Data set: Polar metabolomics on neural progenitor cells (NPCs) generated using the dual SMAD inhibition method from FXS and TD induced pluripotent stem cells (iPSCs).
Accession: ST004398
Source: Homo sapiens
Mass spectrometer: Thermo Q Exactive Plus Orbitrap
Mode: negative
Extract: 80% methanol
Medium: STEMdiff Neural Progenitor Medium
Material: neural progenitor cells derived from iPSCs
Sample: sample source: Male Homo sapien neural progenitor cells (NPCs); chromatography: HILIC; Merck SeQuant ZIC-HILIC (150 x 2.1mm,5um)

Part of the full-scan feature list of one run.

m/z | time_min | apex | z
170.996 | 3.73 | 2.3e5 | -
298.914 | 3.73 | 2.0e5 | -
185.057 | 3.73 | 1.6e5 | -
208.072 | 3.73 | 1.5e5 | -
126.055 | 3.73 | 1.4e5 | -
85.028 | 3.75 | 2.3e5 | -
145.059 | 3.77 | 2.6e5 | -
165.066 | 3.77 | 2.1e5 | -
173.065 | 3.77 | 2.0e5 | -
255.064 | 3.77 | 1.5e5 | -
147.038 | 3.77 | 1.4e5 | -
178.025 | 3.77 | 1.4e5 | -
171.102 | 3.80 | 1.7e5 | -
102.055 | 3.80 | 1.5e5 | -
83.032 | 3.87 | 3.4e5 | -
112.998 | 3.89 | 2.9e5 | -
148.014 | 3.89 | 2.7e5 | -
101.982 | 3.89 | 2.1e5 | -
165.066 | 3.89 | 2.0e5 | -
102.018 | 3.89 | 1.8e5 | -
147.075 | 3.89 | 1.8e5 | -
140.045 | 3.92 | 1.0e6 | -
76.987 | 3.92 | 7.8e5 | -
119.035 | 3.92 | 6.4e5 | -
116.034 | 3.92 | 6.0e5 | -
85.003 | 3.92 | 4.7e5 | -
192.088 | 3.92 | 3.0e5 | -
156.041 | 3.92 | 3.0e5 | -
103.029 | 3.92 | 2.5e5 | -
126.066 | 3.92 | 2.3e5 | -
188.065 | 3.92 | 2.2e5 | -
101.034 | 3.92 | 2.2e5 | -
143.045 | 3.92 | 1.6e5 | -
104.024 | 3.94 | 1.1e6 | -
113.034 | 3.94 | 1.1e6 | -
76.003 | 3.94 | 9.3e5 | -
97.003 | 3.94 | 9.0e5 | -
100.998 | 3.94 | 8.9e5 | -
137.046 | 3.94 | 8.4e5 | -
84.027 | 3.94 | 7.8e5 | -
148.062 | 3.94 | 7.8e5 | -
100.003 | 3.94 | 7.3e5 | -
149.082 | 3.94 | 5.9e5 | -
178.072 | 3.94 | 5.8e5 | -
72.992 | 3.94 | 5.4e5 | -
132.029 | 3.94 | 4.0e5 | -
220.084 | 3.94 | 4.0e5 | -
186.041 | 3.94 | 4.0e5 | -
112.003 | 3.94 | 3.9e5 | -
163.025 | 3.94 | 3.5e5 | -
156.031 | 3.94 | 3.4e5 | -
195.067 | 3.94 | 3.3e5 | -
129.029 | 3.94 | 3.3e5 | -
93.019 | 3.94 | 3.0e5 | -
198.041 | 3.94 | 2.8e5 | -
163.050 | 3.94 | 2.8e5 | -
142.061 | 3.94 | 2.6e5 | -
235.083 | 3.94 | 2.4e5 | -
193.036 | 3.94 | 2.4e5 | -
224.057 | 3.94 | 2.3e5 | -
185.057 | 3.94 | 2.3e5 | -
192.052 | 3.94 | 2.3e5 | -
174.086 | 3.94 | 2.3e5 | -
214.092 | 3.94 | 2.1e5 | -
133.014 | 3.94 | 2.1e5 | -
211.082 | 3.94 | 1.9e5 | -
252.089 | 3.94 | 1.8e5 | -
178.098 | 3.94 | 1.7e5 | -
243.064 | 3.94 | 1.6e5 | -
204.077 | 3.94 | 1.6e5 | -
231.063 | 3.94 | 1.6e5 | -
287.090 | 3.94 | 1.5e5 | -
134.046 | 3.96 | 6.1e5 | -
136.990 | 3.96 | 1.8e5 | -
162.022 | 3.99 | 8.1e5 | -
192.033 | 3.99 | 3.2e5 | -
147.075 | 3.99 | 2.5e5 | -
130.050 | 3.99 | 1.6e5 | -
120.032 | 4.01 | 2.1e5 | -
258.921 | 4.02 | 2.3e5 | -
106.043 | 4.08 | 4.2e5 | -
217.109 | 4.08 | 2.1e5 | -
203.076 | 4.08 | 1.6e5 | -
96.032 | 4.08 | 1.6e5 | -
212.075 | 4.08 | 1.5e5 | -
93.019 | 4.08 | 1.5e5 | -
102.055 | 4.08 | 1.4e5 | -
192.052 | 4.08 | 1.4e5 | -
80.024 | 4.08 | 1.4e5 | -
101.034 | 4.11 | 1.9e5 | -
134.046 | 4.13 | 1.1e6 | -
326.066 | 4.16 | 1.6e5 | -
229.084 | 4.18 | 8.3e5 | -
176.082 | 4.18 | 8.3e5 | -
203.057 | 4.18 | 7.7e5 | -
187.073 | 4.18 | 6.5e5 | -
212.057 | 4.18 | 6.1e5 | -
149.054 | 4.18 | 5.8e5 | -
174.041 | 4.18 | 5.5e5 | -
207.088 | 4.18 | 5.4e5 | -
